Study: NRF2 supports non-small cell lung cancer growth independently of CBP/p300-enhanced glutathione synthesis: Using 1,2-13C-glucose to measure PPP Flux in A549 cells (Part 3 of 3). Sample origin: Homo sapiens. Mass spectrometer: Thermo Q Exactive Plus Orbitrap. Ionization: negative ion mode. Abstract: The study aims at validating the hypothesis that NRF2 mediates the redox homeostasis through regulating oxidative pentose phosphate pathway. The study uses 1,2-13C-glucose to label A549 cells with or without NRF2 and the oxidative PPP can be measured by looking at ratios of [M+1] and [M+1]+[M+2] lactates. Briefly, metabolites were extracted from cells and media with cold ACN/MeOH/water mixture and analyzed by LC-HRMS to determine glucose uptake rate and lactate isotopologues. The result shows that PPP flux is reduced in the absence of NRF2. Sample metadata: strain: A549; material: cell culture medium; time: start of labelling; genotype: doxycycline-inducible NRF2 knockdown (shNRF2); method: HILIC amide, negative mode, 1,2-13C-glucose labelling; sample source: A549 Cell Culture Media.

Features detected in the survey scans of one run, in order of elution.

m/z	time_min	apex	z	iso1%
292.892	5.36	3.7e5	-	-
116.968	5.36	2.1e5	-	-
217.011	5.36	1.9e5	-	-
155.063	5.36	1.1e5	-	-
194.914	5.36	1.0e5	-	-
116.933	5.37	5.9e5	-	-
137.939	5.37	1.0e6	-	-
125.899	5.37	2.6e5	-	-
99.924	5.38	2.8e5	-	-
256.961	5.38	4.2e5	-	-
154.938	5.38	1.2e5	-	-
343.060	5.38	1.1e5	-	-
125.899	5.38	2.4e5	-	-
116.886	5.38	2.2e5	-	-
283.046	5.38	1.5e5	-	-
483.839	5.38	1.0e5	-	-
315.928	5.39	1.8e5	-	-
61.019	5.39	1.5e5	-	-
134.046	5.40	8.4e5	-	-
116.923	5.40	1.9e5	-	-
220.971	5.40	1.6e5	-	-
252.979	5.40	1.5e5	-	-
116.968	5.41	2.2e5	-	-
94.979	5.41	1.5e6	-	-
76.969	5.41	1.5e5	-	-
155.063	5.41	1.2e5	-	-
137.026	5.41	1.1e5	-	-
114.019	5.41	9.6e4	-	-
123.901	5.42	7.6e5	-	-
99.925	5.42	2.5e5	-	-
391.908	5.42	2.4e5	-	-
194.915	5.42	1.0e5	-	-
139.937	5.42	1.8e5	-	-
288.542	5.42	1.1e5	-	-
114.934	5.43	1.3e6	-	-
94.979	5.44	1.4e6	-	-
61.971	5.44	2.6e5	-	-
116.886	5.44	2.0e5	-	-
510.763	5.44	9.7e4	-	-
116.923	5.45	1.9e5	-	-
371.059	5.45	1.2e5	-	-
194.896	5.45	1.0e5	-	-
99.924	5.46	2.6e5	-	-
116.968	5.46	2.1e5	-	-
169.877	5.47	1.9e5	-	-
155.063	5.47	1.2e5	-	-
155.007	5.47	1.4e5	-	-
95.979	5.47	1.3e5	-	-
387.070	5.48	1.1e5	-	-
132.953	5.48	9.8e4	-	-
123.901	5.48	7.2e5	-	-
355.978	5.48	2.2e5	-	-
371.393	5.48	1.0e5	-	-
252.948	5.48	9.8e4	-	-
76.969	5.49	1.5e5	-	-
60.031	5.49	1.7e5	-	-
94.979	5.50	1.3e6	-	-
99.925	5.50	2.6e5	-	-
316.982	5.50	1.5e5	-	-
125.899	5.51	2.6e5	-	-
278.001	5.52	9.0e5	-	-
137.026	5.52	1.0e5	-	-
116.886	5.52	1.9e5	-	-
134.046	5.53	9.0e5	-	-
120.021	5.53	2.5e5	-	-
279.000	5.53	1.1e5	-	-
394.057	5.53	9.6e4	-	-
169.877	5.53	2.0e5	-	-
116.923	5.53	2.0e5	-	-
114.935	5.54	1.1e6	-	-
96.968	5.55	1.6e6	-	-
114.933	5.55	1.3e6	-	-
116.968	5.55	1.9e5	-	-
226.876	5.55	1.5e5	-	-
155.063	5.55	1.2e5	-	-
386.669	5.57	1.2e5	-	-
310.648	5.57	1.1e5	-	-
120.021	5.57	1.6e5	-	-
125.899	5.58	3.2e5	-	-
99.924	5.58	2.2e5	-	-
169.877	5.58	2.0e5	-	-
94.979	5.59	1.5e6	-	-
120.021	5.59	1.9e5	-	-
116.886	5.59	1.8e5	-	-
116.924	5.59	1.6e5	-	-
154.938	5.59	1.2e5	-	-
154.996	5.59	9.9e4	-	-
125.899	5.60	2.7e5	-	-
99.925	5.61	2.3e5	-	-
62.003	5.62	2.5e5	-	-
116.968	5.62	1.7e5	-	-
155.063	5.62	1.2e5	-	-
96.968	5.63	1.6e6	-	-
125.899	5.63	2.3e5	-	-
383.818	5.63	1.0e5	-	-
134.046	5.65	8.3e5	-	-
99.925	5.65	2.1e5	-	-
94.979	5.65	1.4e6	-	-
306.252	5.66	1.3e5	-	-
94.979	5.66	1.4e6	-	-
